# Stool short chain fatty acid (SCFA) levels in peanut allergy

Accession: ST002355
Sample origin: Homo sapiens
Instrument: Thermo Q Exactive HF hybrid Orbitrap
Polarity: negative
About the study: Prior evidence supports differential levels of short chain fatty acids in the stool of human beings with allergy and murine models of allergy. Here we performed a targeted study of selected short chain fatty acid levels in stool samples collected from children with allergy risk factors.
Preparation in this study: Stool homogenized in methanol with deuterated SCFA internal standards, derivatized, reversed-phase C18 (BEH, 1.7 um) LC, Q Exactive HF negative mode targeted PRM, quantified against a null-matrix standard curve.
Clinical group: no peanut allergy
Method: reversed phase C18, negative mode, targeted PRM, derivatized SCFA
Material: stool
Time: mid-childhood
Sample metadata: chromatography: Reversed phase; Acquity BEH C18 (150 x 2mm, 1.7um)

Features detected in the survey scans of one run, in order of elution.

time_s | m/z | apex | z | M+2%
370 | 186.9113 | 6.1e3 | - | -
371 | 241.1018 | 1.1e4 | - | -
371 | 318.9518 | 7.4e3 | - | -
371 | 261.0353 | 6.9e3 | - | -
371 | 233.9463 | 9.2e3 | - | -
371 | 373.9047 | 8.0e3 | - | -
371 | 301.9053 | 7.0e3 | - | -
371 | 269.0487 | 6.2e3 | - | -
372 | 187.9409 | 6.2e3 | - | -
372 | 200.1283 | 9.7e3 | - | -
372 | 188.8867 | 7.0e3 | - | -
372 | 180.9288 | 1.1e4 | - | -
372 | 238.0827 | 1.1e4 | - | -
372 | 215.0666 | 7.3e3 | - | -
372 | 152.8825 | 6.3e3 | - | -
372 | 291.8647 | 6.1e3 | - | -
372 | 311.0816 | 8.9e3 | - | -
372 | 374.0772 | 6.5e3 | - | -
373 | 239.0920 | 8.5e3 | - | -
373 | 237.9555 | 7.6e3 | - | -
373 | 222.9188 | 7.5e3 | - | -
373 | 203.8436 | 6.4e3 | - | -
373 | 317.9216 | 7.4e3 | - | -
373 | 234.1575 | 7.2e3 | - | -
373 | 197.8071 | 9.9e3 | - | -
373 | 235.8608 | 7.0e3 | - | -
373 | 488.8281 | 6.5e3 | - | -
373 | 269.0486 | 6.5e3 | - | -
373 | 369.8606 | 6.4e3 | - | -
374 | 360.8575 | 1.1e4 | - | -
374 | 343.8932 | 9.7e3 | - | -
374 | 219.8447 | 7.3e3 | - | -
374 | 186.1126 | 6.3e3 | - | -
374 | 325.0550 | 1.8e4 | - | -
374 | 173.0445 | 7.0e3 | - | -
374 | 357.9536 | 6.3e3 | - | -
374 | 208.9161 | 6.1e3 | - | -
374 | 211.0968 | 2.0e4 | - | -
374 | 298.8869 | 1.9e4 | - | -
374 | 258.0650 | 1.1e4 | - | -
374 | 263.1496 | 1.0e4 | - | -
374 | 381.9326 | 8.4e3 | - | -
374 | 293.0445 | 7.4e3 | - | -
375 | 266.9942 | 9.4e3 | - | -
375 | 337.8886 | 8.5e3 | - | -
375 | 368.9189 | 8.2e3 | - | -
375 | 352.8730 | 7.5e3 | - | -
375 | 204.9658 | 6.8e3 | - | -
375 | 187.9104 | 6.5e3 | - | -
375 | 250.9151 | 6.1e3 | - | -
375 | 343.1217 | 8.3e3 | - | -
375 | 433.8363 | 6.2e3 | - | -
375 | 387.8757 | 6.1e3 | - | -
375 | 231.1232 | 9.7e3 | - | -
375 | 291.1095 | 1.0e4 | - | -
376 | 324.9422 | 7.3e3 | - | -
376 | 250.0464 | 7.0e3 | - | -
376 | 282.9494 | 6.2e3 | - | -
376 | 242.8743 | 8.7e3 | - | -
376 | 265.9102 | 7.9e3 | - | -
376 | 312.8752 | 7.0e3 | - | -
376 | 201.1123 | 6.7e3 | - | -
376 | 432.8648 | 6.6e3 | - | -
376 | 398.8861 | 7.3e3 | - | -
376 | 261.0352 | 6.7e3 | - | -
376 | 272.8799 | 6.4e3 | - | -
376 | 260.0712 | 9.1e3 | - | -
376 | 366.8744 | 8.5e3 | - | -
376 | 297.0798 | 7.6e3 | - | -
377 | 322.1516 | 2.0e4 | - | -
377 | 174.9151 | 1.2e4 | - | -
377 | 180.9301 | 1.0e4 | - | -
377 | 299.1133 | 9.9e3 | - | -
377 | 302.0779 | 9.1e3 | - | -
377 | 301.1288 | 7.4e3 | - | -
377 | 183.9135 | 6.5e3 | - | -
378 | 247.8896 | 7.1e3 | - | -
378 | 384.8744 | 6.3e3 | - | -
378 | 323.0993 | 1.1e4 | - | -
378 | 347.1365 | 1.1e4 | - | -
378 | 301.9053 | 6.5e3 | - | -
379 | 374.1466 | 1.3e4 | - | -
379 | 323.0548 | 1.8e4 | - | -
379 | 355.0658 | 8.5e3 | - | -
379 | 162.9071 | 6.8e3 | - | -
379 | 326.8791 | 6.3e3 | - | -
379 | 176.8996 | 8.3e3 | - | -
379 | 246.9230 | 6.7e3 | - | -
379 | 174.9959 | 1.8e4 | - | -
379 | 362.1831 | 9.2e3 | - | -
379 | 252.0985 | 8.1e3 | - | -
379 | 312.9349 | 7.9e3 | - | -
379 | 196.8937 | 7.4e3 | - | -
379 | 187.9409 | 6.8e3 | - | -
379 | 323.9000 | 6.4e3 | - | -
380 | 279.1095 | 1.1e4 | - | -
380 | 430.9278 | 8.7e3 | - | -
380 | 313.8801 | 6.9e3 | - | -
380 | 231.8627 | 6.6e3 | - | -
380 | 163.0389 | 6.1e3 | - | -
381 | 250.0465 | 7.1e3 | - | -
381 | 192.9701 | 6.8e3 | - | -
381 | 200.9972 | 6.3e3 | - | -
381 | 470.8856 | 6.1e3 | - | -
381 | 321.9421 | 7.3e3 | - | -
381 | 426.8478 | 7.0e3 | - | -
381 | 337.1151 | 1.5e4 | - | -
381 | 174.9973 | 1.3e4 | - | -
381 | 186.9113 | 6.4e3 | - | -
382 | 219.8447 | 7.7e3 | - | -
382 | 199.0016 | 6.7e3 | - | -
382 | 292.9000 | 6.1e3 | - | -
382 | 273.9180 | 1.6e4 | - | -
382 | 241.0687 | 1.1e4 | - | -
382 | 273.0977 | 8.5e3 | - | -
382 | 464.8686 | 6.9e3 | - | -
382 | 166.0134 | 6.8e3 | - | -
382 | 400.1105 | 6.7e3 | - | -
382 | 188.8866 | 6.1e3 | - | -
382 | 238.8705 | 8.8e3 | - | -
382 | 222.9188 | 7.6e3 | - | -
382 | 306.8583 | 6.8e3 | - | -
382 | 259.9089 | 6.8e3 | - | -
382 | 452.8715 | 6.7e3 | - | -
382 | 196.8938 | 6.6e3 | - | -
383 | 266.0779 | 2.0e4 | - | -
383 | 174.9134 | 1.8e4 | - | -
383 | 269.0850 | 1.1e4 | - | -
383 | 235.8606 | 8.5e3 | - | -
383 | 236.1034 | 7.1e3 | - | -
383 | 388.8736 | 6.3e3 | - | -
383 | 308.0885 | 7.7e3 | - | -
383 | 424.9111 | 6.8e3 | - | -
383 | 252.0257 | 6.7e3 | - | -
383 | 352.8729 | 6.6e3 | - | -
383 | 219.9494 | 6.5e3 | - | -
384 | 242.8744 | 8.0e3 | - | -
384 | 217.0711 | 7.0e3 | - | -
384 | 299.0955 | 8.5e3 | - | -
384 | 369.9053 | 7.7e3 | - | -
384 | 265.9101 | 7.3e3 | - | -
385 | 226.1100 | 6.6e3 | - | -
385 | 200.9972 | 6.5e3 | - | -
385 | 196.9459 | 1.5e4 | - | -
385 | 286.0833 | 7.9e3 | - | -
385 | 295.8813 | 6.8e3 | - | -
385 | 183.9136 | 6.6e3 | - | -
385 | 200.9854 | 1.4e4 | - | -
385 | 239.0920 | 6.2e3 | - | -
385 | 279.9543 | 9.1e3 | - | -
386 | 172.0686 | 1.1e4 | - | -
386 | 172.8669 | 7.1e3 | - | -
386 | 314.8733 | 6.3e3 | - | -
386 | 371.1531 | 6.6e3 | - | -
386 | 172.8292 | 6.4e3 | - | -
386 | 383.8511 | 6.4e3 | - | -
386 | 174.9958 | 1.8e4 | - | -
386 | 235.9902 | 8.5e3 | - | -
386 | 317.9216 | 6.3e3 | - | -
386 | 215.0666 | 7.4e3 | - | -
386 | 384.8746 | 7.2e3 | - | -
386 | 390.8916 | 6.7e3 | - | -
386 | 197.8071 | 6.5e3 | - | -
387 | 292.0572 | 2.3e4 | - | -
387 | 267.8865 | 8.3e3 | - | -
387 | 368.9190 | 6.4e3 | - | -
387 | 312.8752 | 6.3e3 | - | -
387 | 244.9849 | 6.9e3 | - | -
387 | 369.8606 | 7.1e3 | - | -
388 | 325.9007 | 1.4e4 | - | -
388 | 287.9054 | 7.0e3 | - | -
388 | 267.9234 | 6.3e3 | - | -
388 | 259.9089 | 6.7e3 | - | -
388 | 315.1446 | 6.1e3 | - | -
388 | 174.9967 | 1.5e4 | - | -
388 | 186.1126 | 6.1e3 | - | -
389 | 327.0579 | 1.4e4 | - | -
389 | 180.9295 | 1.1e4 | - | -
389 | 307.0618 | 7.8e3 | - | -
389 | 164.0455 | 9.7e3 | - | -
389 | 201.1124 | 8.8e3 | - | -
389 | 229.0243 | 6.4e3 | - | -
389 | 229.0712 | 6.6e3 | - | -
389 | 188.8867 | 6.5e3 | - | -
389 | 411.8544 | 6.4e3 | - | -
389 | 452.8715 | 6.1e3 | - | -
389 | 174.9143 | 1.5e4 | - | -
389 | 183.9136 | 7.5e3 | - | -
389 | 384.8745 | 7.2e3 | - | -
389 | 301.9053 | 6.6e3 | - | -
389 | 250.9151 | 6.2e3 | - | -
390 | 282.9494 | 7.3e3 | - | -
390 | 291.8742 | 6.3e3 | - | -
390 | 369.9052 | 6.6e3 | - | -
390 | 325.1289 | 6.3e3 | - | -
390 | 488.8283 | 6.2e3 | - | -
390 | 165.9295 | 8.3e3 | - | -
391 | 252.0985 | 1.7e4 | - | -
391 | 222.9188 | 6.7e3 | - | -
391 | 209.0117 | 6.6e3 | - | -
391 | 207.9753 | 6.3e3 | - | -
391 | 384.8622 | 7.8e3 | - | -
392 | 266.0780 | 1.3e4 | - | -
392 | 163.9403 | 7.3e3 | - | -
392 | 197.9222 | 8.1e3 | - | -
392 | 242.8739 | 7.6e3 | - | -
392 | 231.8627 | 6.2e3 | - | -
393 | 174.9964 | 1.8e4 | - | -
393 | 364.1988 | 8.8e3 | - | -
393 | 390.8740 | 8.5e3 | - | -
393 | 199.0017 | 7.4e3 | - | -
393 | 259.9089 | 6.6e3 | - | -
393 | 315.8771 | 6.5e3 | - | -
393 | 162.9072 | 6.3e3 | - | -
393 | 462.8788 | 7.6e3 | - | -
393 | 313.8802 | 6.8e3 | - | -
393 | 234.1575 | 7.0e3 | - | -
393 | 163.0389 | 6.7e3 | - | -
393 | 430.9279 | 6.6e3 | - | -
393 | 215.0666 | 6.4e3 | - | -
394 | 271.1185 | 1.3e4 | - | -
394 | 278.0778 | 7.0e3 | - | -
394 | 336.0405 | 6.4e3 | - | -
394 | 365.8885 | 1.2e4 | - | -
394 | 250.0829 | 7.5e3 | - | -
394 | 373.1686 | 6.4e3 | - | -
394 | 321.9421 | 6.2e3 | - | -
395 | 220.9232 | 7.0e3 | - | -
395 | 226.8998 | 6.6e3 | - | -
395 | 267.9234 | 6.2e3 | - | -
395 | 250.9152 | 6.2e3 | - | -
395 | 159.1015 | 9.0e3 | - | -
395 | 249.0311 | 7.6e3 | - | -
395 | 166.0135 | 6.8e3 | - | -
395 | 424.9113 | 7.7e3 | - | -
395 | 269.0486 | 7.0e3 | - | -
395 | 168.9476 | 6.9e3 | - | -
395 | 217.0711 | 6.7e3 | - | -
395 | 345.8638 | 6.6e3 | - | -
395 | 352.9118 | 6.7e3 | - | -
396 | 452.8716 | 6.4e3 | - | -
396 | 244.9391 | 6.1e3 | - | -
396 | 298.1560 | 6.7e3 | - | -
396 | 174.9139 | 1.8e4 | - | -
396 | 182.8990 | 1.5e4 | - | -
396 | 180.9291 | 1.0e4 | - | -
396 | 235.8615 | 8.4e3 | - | -
396 | 188.8867 | 7.0e3 | - | -
396 | 152.9243 | 6.4e3 | - | -
396 | 373.1323 | 6.4e3 | - | -
396 | 400.1106 | 8.7e3 | - | -
396 | 200.1283 | 7.7e3 | - | -
396 | 369.9053 | 7.6e3 | - | -
396 | 241.0535 | 6.3e3 | - | -
397 | 167.8356 | 1.1e4 | - | -
397 | 268.9203 | 6.8e3 | - | -
397 | 240.9242 | 6.5e3 | - | -
397 | 219.9494 | 6.3e3 | - | -
397 | 231.1232 | 8.4e3 | - | -
397 | 193.0497 | 7.8e3 | - | -
397 | 318.9518 | 7.5e3 | - | -
397 | 426.8478 | 7.4e3 | - | -
397 | 181.9309 | 6.5e3 | - | -
397 | 190.9464 | 6.4e3 | - | -
397 | 387.8759 | 6.4e3 | - | -
397 | 151.0388 | 6.3e3 | - | -
397 | 173.0445 | 7.1e3 | - | -
397 | 172.8292 | 6.5e3 | - | -
397 | 398.8861 | 6.1e3 | - | -
398 | 280.0936 | 1.5e4 | - | -
398 | 200.9972 | 6.3e3 | - | -
398 | 460.8565 | 6.3e3 | - | -
398 | 259.8158 | 6.1e3 | - | -
398 | 357.1375 | 6.8e3 | - | -
398 | 289.9054 | 1.6e4 | - | -
398 | 281.0096 | 1.4e4 | - | -
398 | 244.9849 | 6.8e3 | - | -
398 | 356.9405 | 6.6e3 | - | -
398 | 176.8996 | 6.5e3 | - | -
398 | 326.8792 | 6.1e3 | - | -
399 | 255.0102 | 1.9e4 | - | -
399 | 377.9504 | 1.1e4 | - | -
399 | 242.8746 | 7.3e3 | - | -
399 | 320.0860 | 6.5e3 | - | -
399 | 176.8831 | 6.5e3 | - | -
399 | 199.0016 | 6.1e3 | - | -
399 | 252.8826 | 6.1e3 | - | -
399 | 299.9341 | 1.8e4 | - | -
399 | 235.9904 | 8.2e3 | - | -
399 | 195.0596 | 7.4e3 | - | -
399 | 359.9456 | 6.5e3 | - | -
399 | 301.9311 | 6.5e3 | - | -
399 | 288.0754 | 1.1e4 | - | -
399 | 291.9024 | 1.0e4 | - | -
399 | 233.9176 | 7.7e3 | - | -
399 | 247.9628 | 6.5e3 | - | -
399 | 219.8447 | 6.3e3 | - | -
400 | 266.1143 | 1.4e4 | - | -
400 | 298.1559 | 7.2e3 | - | -
400 | 259.0133 | 6.6e3 | - | -
400 | 155.1429 | 7.7e3 | - | -
400 | 390.8740 | 7.6e3 | - | -
400 | 282.9494 | 7.1e3 | - | -
400 | 222.9188 | 6.9e3 | - | -
401 | 449.2265 | 1.0e4 | - | -
401 | 168.9475 | 7.5e3 | - | -
401 | 168.8352 | 6.6e3 | - | -
401 | 174.9146 | 1.6e4 | - | -
401 | 285.1341 | 6.2e3 | - | -
401 | 234.0515 | 1.2e4 | - | -
401 | 384.8622 | 6.3e3 | - | -
402 | 261.8506 | 8.6e3 | - | -
402 | 186.1126 | 7.4e3 | - | -
402 | 373.9047 | 7.1e3 | - | -
402 | 323.9001 | 6.4e3 | - | -
402 | 187.9409 | 6.8e3 | - | -
402 | 204.9659 | 6.2e3 | - | -
403 | 238.0464 | 9.7e3 | - | -
403 | 168.9476 | 7.4e3 | - | -
403 | 200.9972 | 6.2e3 | - | -
403 | 207.0114 | 6.1e3 | - | -
403 | 266.9942 | 8.4e3 | - | -
403 | 212.8861 | 7.3e3 | - | -
403 | 259.0133 | 6.8e3 | - | -
403 | 181.9309 | 6.8e3 | - | -
403 | 267.9234 | 6.3e3 | - | -
403 | 321.9421 | 6.2e3 | - | -
403 | 180.9292 | 1.1e4 | - | -
403 | 403.8781 | 8.1e3 | - | -
403 | 197.8071 | 6.4e3 | - | -
403 | 249.0313 | 1.4e4 | - | -
403 | 352.9118 | 7.6e3 | - | -
403 | 176.8831 | 6.7e3 | - | -
403 | 495.8456 | 6.3e3 | - | -
403 | 268.0937 | 6.3e3 | - | -
403 | 306.8584 | 6.2e3 | - | -
404 | 165.8933 | 1.2e4 | - | -
404 | 190.9464 | 6.7e3 | - | -
404 | 269.0850 | 6.1e3 | - | -
405 | 387.1481 | 7.3e3 | - | -
405 | 314.8734 | 8.2e3 | - | -
405 | 154.0134 | 2.0e4 | - | -
405 | 364.1988 | 7.5e3 | - | -
405 | 215.0666 | 6.6e3 | - | -
405 | 398.8860 | 6.2e3 | - | -
405 | 355.1260 | 1.2e4 | - | -
406 | 174.9139 | 1.9e4 | - | -
406 | 263.8890 | 8.4e3 | - | -
406 | 235.8614 | 8.3e3 | - | -
406 | 209.0117 | 6.8e3 | - | -
406 | 159.9641 | 6.6e3 | - | -
406 | 371.1530 | 6.2e3 | - | -
406 | 212.0193 | 2.7e4 | - | -
406 | 357.1375 | 8.6e3 | - | -
406 | 219.9493 | 6.8e3 | - | -
407 | 282.1283 | 1.3e4 | - | -
407 | 312.9349 | 7.9e3 | - | -
407 | 219.8447 | 6.7e3 | - | -
407 | 197.9223 | 6.6e3 | - | -
407 | 319.1043 | 1.7e4 | - | -
407 | 155.8730 | 7.1e3 | - | -
407 | 196.9210 | 6.4e3 | - | -
407 | 469.9124 | 1.0e4 | - | -
407 | 240.9242 | 7.6e3 | - | -
407 | 384.8933 | 7.0e3 | - | -
407 | 174.0843 | 6.6e3 | - | -
407 | 287.9054 | 6.4e3 | - | -
407 | 269.0486 | 6.2e3 | - | -
407 | 242.8747 | 9.3e3 | - | -
407 | 369.8605 | 7.0e3 | - | -
407 | 163.0389 | 6.6e3 | - | -
407 | 199.0016 | 6.6e3 | - | -
408 | 252.8825 | 6.5e3 | - | -
408 | 273.1341 | 1.0e4 | - | -
408 | 183.9136 | 7.2e3 | - | -
408 | 426.8477 | 6.8e3 | - | -
408 | 356.9405 | 6.1e3 | - | -
409 | 315.0904 | 1.9e4 | - | -
409 | 197.8071 | 7.7e3 | - | -
409 | 237.9555 | 7.7e3 | - | -
409 | 165.0294 | 8.4e3 | - | -
409 | 185.9151 | 7.3e3 | - | -
409 | 265.9101 | 6.7e3 | - | -
409 | 291.8742 | 6.3e3 | - | -
409 | 174.9959 | 1.8e4 | - | -
409 | 247.8897 | 8.5e3 | - | -
409 | 217.1073 | 8.2e3 | - | -
409 | 181.9309 | 7.2e3 | - | -
410 | 297.0951 | 9.0e3 | - | -
410 | 209.9183 | 7.7e3 | - | -
410 | 282.9493 | 6.2e3 | - | -
411 | 198.9218 | 6.6e3 | - | -
411 | 249.0311 | 7.5e3 | - | -
411 | 318.8745 | 1.2e4 | - | -
412 | 277.0665 | 1.6e4 | - | -
412 | 187.0602 | 9.0e3 | - | -
412 | 280.0935 | 7.8e3 | - | -
412 | 235.8618 | 6.7e3 | - | -
412 | 430.8599 | 1.2e4 | - | -
412 | 175.0601 | 8.3e3 | - | -
